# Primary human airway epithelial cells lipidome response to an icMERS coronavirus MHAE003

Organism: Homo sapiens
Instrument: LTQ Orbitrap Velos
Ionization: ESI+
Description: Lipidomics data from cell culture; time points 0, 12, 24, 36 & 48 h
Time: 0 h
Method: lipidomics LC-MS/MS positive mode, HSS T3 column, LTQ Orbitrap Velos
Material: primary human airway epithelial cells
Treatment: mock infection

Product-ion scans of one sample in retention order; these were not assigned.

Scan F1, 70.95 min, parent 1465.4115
1447.8629	100
905.0974	71
863.0311	66
608.8212	62
878.7565	56
1403.7612	46
879.9340	46
880.9529	43
1405.1401	42
857.1226	41
1446.6650	41
891.5132	39
1406.9160	38
1407.6647	37
865.1188	37
861.1278	35
1408.3335	34
1249.1750	32
492.6008	32
839.1705	31
858.1627	28
907.5991	27
1405.8309	27
1030.1401	26
1438.6689	25
1183.3527	24
602.8259	23
826.9701	23

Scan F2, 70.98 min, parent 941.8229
924.1952	100
923.3079	52
885.9940	37
925.0894	17
882.1749	13
884.1139	12
906.1738	9
896.2832	7
885.1246	6
751.9412	6
881.0615	6
642.9569	5
868.0887	5
883.1289	5
801.0718	5
854.1332	4

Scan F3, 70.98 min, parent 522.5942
522.8470	100
521.8865	13

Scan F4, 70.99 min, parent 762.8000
184.0729	100
185.0763	22
113.0958	8
186.0765	7
203.1385	6
744.7931	6

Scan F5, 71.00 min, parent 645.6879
627.8694	100
561.7797	16
519.7381	15
547.7538	14
589.7977	13
463.7289	11
449.6991	11
491.6863	10
407.6719	10
575.8361	10
533.7929	10
587.7124	6
151.1726	6
626.8980	5
609.8277	5
267.3309	5
179.2105	4

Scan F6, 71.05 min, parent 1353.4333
747.1210	100
1336.6619	49
767.8993	32
793.8745	28
767.0079	27
1294.6293	21
608.9389	18
1335.9669	17
754.1102	16
725.9332	16
752.0135	14
770.1093	13
992.1130	10
742.9020	9
765.8475	9
713.8900	9
722.8195	8
726.8089	7
741.9434	7
1080.4648	7
793.1421	7
697.5856	7
1220.2908	7
750.0798	7
728.0128	7
647.9816	6
1242.2931	6
743.9049	6

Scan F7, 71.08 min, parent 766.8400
749.0570	100
711.8168	23
731.9888	15
731.0574	11
750.0187	9
748.1552	6

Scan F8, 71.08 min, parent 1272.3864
664.7308	100
608.6685	62
356.3878	15
352.3922	6

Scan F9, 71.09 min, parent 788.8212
184.0728	100
185.0757	13
243.1734	8
95.0852	5
123.1167	5
109.1005	5
97.1014	4

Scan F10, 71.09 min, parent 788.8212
772.0527	100
771.1100	36
773.0465	32
733.9579	13
754.1342	13
184.1057	11
604.8564	9
553.9050	8
755.0724	5
676.9518	5

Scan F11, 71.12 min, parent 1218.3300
609.6727	100
610.6763	49
608.6686	48

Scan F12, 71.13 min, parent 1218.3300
609.9458	100
608.9738	50
610.8972	49

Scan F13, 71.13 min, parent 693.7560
356.3891	100
300.3247	86
171.1123	64
357.3904	55
301.3279	34
203.1385	30
328.3557	20
282.3148	18
124.1113	17
338.3762	16
272.2960	15
329.3609	15
559.8100	14
352.3926	14
387.3860	13
301.7537	13
533.5553	11
216.8180	11
403.4375	11
491.8117	11

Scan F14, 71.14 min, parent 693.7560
676.0276	100
677.0342	57
675.0827	34
608.9451	28
633.9702	12
607.0125	12
658.8296	7
634.8271	7
663.8992	6
677.9334	6
635.7898	6
622.9197	5
538.8926	5
368.6512	5
479.6741	5
564.9825	5
637.8738	5
366.6570	5
651.9569	4
609.9807	4

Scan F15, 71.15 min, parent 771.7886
754.0563	100
736.0415	10
715.9349	10
561.8158	8
713.9857	7
687.9055	7
519.6982	7
589.8667	7
505.8071	7
603.8558	7
477.6901	6
547.7775	6
617.8434	6
533.7168	6
575.7506	6
645.8956	6
753.1176	5
673.8959	5
702.0193	5
712.0460	4

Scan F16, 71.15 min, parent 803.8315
786.0205	100
609.8541	48
747.7400	23
786.9949	19
768.0953	12
769.1039	11
609.2356	8
549.8982	8
744.1108	7
551.6410	7
746.0132	6
519.7803	5
776.0317	5

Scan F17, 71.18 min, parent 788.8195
184.0729	100
109.1011	6
770.8128	5
185.0768	4

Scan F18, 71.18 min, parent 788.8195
771.0402	100
772.0692	38
770.0172	21
184.1443	21
753.0642	13
603.6848	13
552.8484	11
732.9226	11
730.9637	6
754.0804	6
757.1183	5
729.0359	4

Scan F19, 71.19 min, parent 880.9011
826.0073	100
825.0273	26
864.1523	22
769.9352	11
863.1648	6
826.8416	6
598.7355	4
624.7446	4

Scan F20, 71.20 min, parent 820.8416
802.8706	100
109.1008	71
111.1163	58
106.9501	57
685.8619	54
123.1173	53
248.0703	46
608.6606	44
318.3197	43
95.0852	43
286.9530	43
152.9976	42
243.7715	42
758.7922	41
91.9715	37

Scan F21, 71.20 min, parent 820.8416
803.1283	100
803.9880	44
758.0532	41
786.0756	26
564.8538	23
785.2354	16
549.6536	13
802.1482	12
768.1547	8
575.8099	8
521.7130	7
298.9908	7
285.3239	7
577.9600	6
551.6254	6
787.1998	6
733.2378	5
761.9165	5
547.7556	5
327.2988	5
635.8462	5
522.8826	5
578.8715	5
763.1216	5
748.1449	4
740.1426	4

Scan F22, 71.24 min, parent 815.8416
798.0764	100
759.9554	40
184.1397	20
780.1454	15
756.0063	10
758.0052	9
771.9980	7
798.9462	7
799.9017	6
784.1174	6
630.8240	5
797.1372	5

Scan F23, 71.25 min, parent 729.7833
711.9446	100
611.8829	32
710.9379	23
671.9138	23
610.9074	14
390.4286	12
687.9178	12
645.8319	12
391.4030	12
712.9747	11
519.7747	9
693.9955	9
603.8689	9
561.8022	8
612.8932	8
393.4640	7
673.9288	6
669.9617	5
655.9906	5
670.8867	5
575.7921	4

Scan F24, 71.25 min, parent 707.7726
690.9769	100
652.8998	58
689.9583	48
691.9728	44
620.8536	25
171.2060	18
673.9435	15
619.9464	13
677.9761	12
554.9274	12
578.9485	12
604.8271	10
648.8634	10
663.0188	10
663.8186	9
677.0193	9
607.8969	8
227.2428	8
623.0273	7
329.4052	7
650.7598	7
610.0665	6
470.6521	6
674.9211	6
328.4048	6
184.1916	6
653.7509	6
624.0023	6

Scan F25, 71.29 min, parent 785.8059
768.0577	100
767.0948	13
750.1461	10
728.0830	9
730.0175	8
726.0332	6
698.0439	6
768.9946	5
631.9329	5
712.0369	5
575.8471	5
645.9727	5
533.7266	5
739.9792	4
505.6618	4
421.6951	4
491.7881	4
365.4487	4
589.8564	4
519.7299	4

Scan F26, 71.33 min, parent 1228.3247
608.8802	100
620.7807	93
624.7806	81
1210.4644	77
625.7285	58
653.8210	45
652.7554	32
666.8030	29
622.7799	20
606.9625	19
640.8472	15
641.8799	12
639.8442	11
667.6620	11
1168.4272	11
597.6396	8
622.0311	8
1128.5433	8
1116.4725	7
1211.2446	7
747.8638	7
1171.3934	7
594.8484	6
1096.3340	6
940.4568	6
600.9025	6
596.7175	5
650.8032	5

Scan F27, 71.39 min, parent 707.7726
690.0812	100
691.0028	90
689.1791	56
621.0092	30
245.2564	20
184.2231	18
651.8937	16
648.0126	15
673.0546	14
339.8464	13
674.0055	13
649.9290	12
608.9935	12
677.0264	11
698.5634	10
338.6504	9
679.9104	8
678.0750	7
651.2764	7
649.1226	7
578.9790	6
395.7426	6
623.0670	6
441.6874	6
185.2334	6
610.0057	5
422.7273	5
633.7708	5

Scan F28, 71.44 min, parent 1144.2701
1126.3916	100
1084.4061	61
1127.3198	31
891.8672	28
893.0114	27
1088.4457	22
583.6504	19
1070.3389	19
608.8951	14
934.0657	13
938.9447	12
582.7734	12
960.2653	11
580.8364	10
1082.3219	10
1112.5051	10
1099.6783	10
910.4352	9
1056.3854	9
512.5424	9
662.0950	9
868.1426	8
1108.5875	8
1055.3525	8
1021.7565	8
742.0127	8
350.3617	8
967.2135	8

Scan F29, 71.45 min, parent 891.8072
874.1866	100
873.3625	59
835.9164	48
875.0979	37
577.8029	29
603.7114	15
606.8285	15
779.8799	12
591.7426	11
856.2380	11
590.8286	10
619.8532	10
857.2544	9
578.8704	9
604.8563	9
592.8263	8
553.8170	8
618.8319	8
579.8499	7
593.6959	7
635.9981	7
609.7853	6
634.8754	6
845.4802	6
551.8538	6
589.7672	6
617.9202	6
564.8020	6

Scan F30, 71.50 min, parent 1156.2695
1138.5150	100
569.7501	18
1120.4825	15
1096.4139	13
595.7133	12
568.7131	11
1082.5568	10
1098.4868	9
597.8884	9
970.4175	8
439.9584	8
1124.6857	8
996.9486	8
1118.7815	6
1080.3925	6
941.3381	6
1057.2220	6
822.0092	6
392.6759	6
888.8903	6
717.9866	5
501.7173	5
878.6270	5
938.0820	5
675.9773	5
759.9307	5
577.7690	4
868.4218	4

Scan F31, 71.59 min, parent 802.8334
747.0089	100
785.1178	89
786.0642	47
608.9852	31
768.0775	15
536.8426	15
606.9072	14
771.2318	13
660.0043	13
746.0393	11
767.1313	9
742.9268	7
744.9519	7
784.5137	6
550.6512	6
534.8329	5

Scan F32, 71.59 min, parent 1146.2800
608.8785	100
1128.4127	30
538.8108	22
594.9540	14
1086.4447	10
585.6874	8
552.8304	7
580.8651	5
1100.6271	5
1027.2070	5
1090.3066	5
1137.7490	4

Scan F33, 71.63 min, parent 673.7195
655.9517	100
547.7352	13
505.7914	12
589.8722	12
519.8336	12
656.9219	9
421.6672	9
561.8326	8
477.6628	8
463.6941	8
655.0495	7
603.9158	7
575.9601	7
151.1628	7
393.6939	7
435.6601	7
491.6967	6
617.8956	6
193.2319	5
533.8268	5
165.1620	4
637.9543	4

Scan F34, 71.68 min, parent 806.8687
789.0887	100
790.0438	69
772.1630	34
751.9532	24
217.1497	19
751.0145	15
549.7841	14
641.0013	13
771.4672	9
754.0857	8
641.9410	8
749.9417	7
522.8431	7
537.7816	7
538.8626	7
787.7040	6
731.1301	5
608.8918	5
604.8755	5
746.9154	5
537.1215	5
744.2642	5
790.8151	5
523.7263	5
734.8771	4
215.1529	4
526.6942	4
577.0524	4

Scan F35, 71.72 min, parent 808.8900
752.6157	100
97.1010	74
790.8171	67
525.7522	53
146.9828	50
514.9548	50
418.3632	45
671.8303	44
728.5247	44
571.2906	43
121.1383	40
164.0242	39

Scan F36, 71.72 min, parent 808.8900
791.0978	100
774.0872	13
773.1143	10
792.2299	6
753.9591	6
752.9961	6
760.1433	4

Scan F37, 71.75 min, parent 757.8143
740.0499	100
739.0382	20
702.0599	11
741.0397	9
699.9580	8
645.0165	6
722.0035	5
281.1976	4
701.0892	4
726.0581	4
505.7050	4

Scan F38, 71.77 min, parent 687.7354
669.9142	100
603.8727	10
491.6837	10
668.8773	10
547.8033	10
519.7615	10
589.8072	10
631.9366	9
477.6820	9
629.7969	9
533.7551	9
561.7581	8
617.8506	8
505.7738	8
463.6930	8
449.6667	8
651.6736	7
670.9797	7
575.8901	6
432.4951	5
627.7695	5

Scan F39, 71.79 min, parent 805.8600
788.1501	100
789.1296	39
771.0779	32
217.1899	14
750.0760	12
506.6549	6
536.8831	5
676.9399	5
539.7323	5
567.8826	5
553.5867	4
522.8585	4
708.0718	4
509.8807	4
505.9143	4
753.2637	4
786.8494	4

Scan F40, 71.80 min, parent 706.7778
689.9302	100
688.9601	78
687.9894	21
184.1186	9
646.8472	5
648.8313	4
671.9484	4
670.9006	4

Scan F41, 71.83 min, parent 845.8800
609.9062	100
828.1418	86
789.9867	62
660.9064	26
608.8765	17
827.5270	17
789.0139	14
810.1309	11
829.1001	11
577.8979	9
788.0934	7
775.9844	5
184.1150	4

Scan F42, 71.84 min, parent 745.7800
727.9858	100
687.9503	30
604.7242	28
729.0833	21
714.0065	13
709.9932	13
704.0409	13
727.0460	12
695.9657	11
688.9547	10
689.9893	8
661.9025	7
647.8699	6
686.0782	4
521.7265	4

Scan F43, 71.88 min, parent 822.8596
805.0839	100
549.7821	38
767.0929	36
788.1285	30
804.3890	24
805.9386	24
758.1555	24
523.7351	21
752.2346	19
770.0748	17
577.8273	16
551.7528	16
787.0045	12
779.0492	11
765.0298	10
735.1018	9
739.9659	7
760.2954	7
766.0642	6
697.0170	6
762.4589	5
763.1625	5
429.6992	5
677.9895	5
703.2295	5
521.7622	5
698.9487	5
698.0219	4

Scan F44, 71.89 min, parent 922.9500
810.6940	100
866.7571	47
809.6904	15
131.0698	11
754.6340	8
113.0594	7
865.7543	4

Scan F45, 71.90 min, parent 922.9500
867.0560	100
866.1211	17
811.0319	12
867.8340	6
905.2388	5

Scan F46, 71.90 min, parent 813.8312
796.0991	100
758.0985	12
778.0970	10
756.1274	9
754.1139	8
603.8666	7
519.6878	7
561.7916	7
730.0374	7
575.8500	7
631.9424	7
645.9218	6
184.1592	6
589.9187	6
505.6929	6
617.9401	6
421.7297	6
697.9971	6
449.6927	6
477.6842	5
795.2629	5
674.0192	5
688.0552	5
491.7613	5
435.6979	5
797.0958	5
702.0398	5
659.9574	4

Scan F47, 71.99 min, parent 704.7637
687.0059	100
687.9875	86
686.0607	34
365.4185	8
669.9633	8
646.9269	7
184.1601	7
644.7631	6
668.9612	6
688.7439	5
659.0657	5
630.8903	4
648.8978	4
646.0077	4
563.8638	4
689.9108	4

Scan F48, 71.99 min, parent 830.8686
813.0840	100
814.0299	17
576.8470	11
795.1123	9
774.9739	9
773.0552	4

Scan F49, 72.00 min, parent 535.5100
296.3302	100
97.1013	28
284.3300	27
297.3347	21

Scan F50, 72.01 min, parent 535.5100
517.7535	100
516.7787	30
518.8184	11
281.2987	10

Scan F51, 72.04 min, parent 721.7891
703.9860	100
703.0111	67
704.9628	54
272.3408	20
705.7625	20
338.4041	16
157.1987	10
634.2200	9
691.0765	9
184.2157	8
651.0767	7
665.4065	7
660.9897	6
624.7991	6
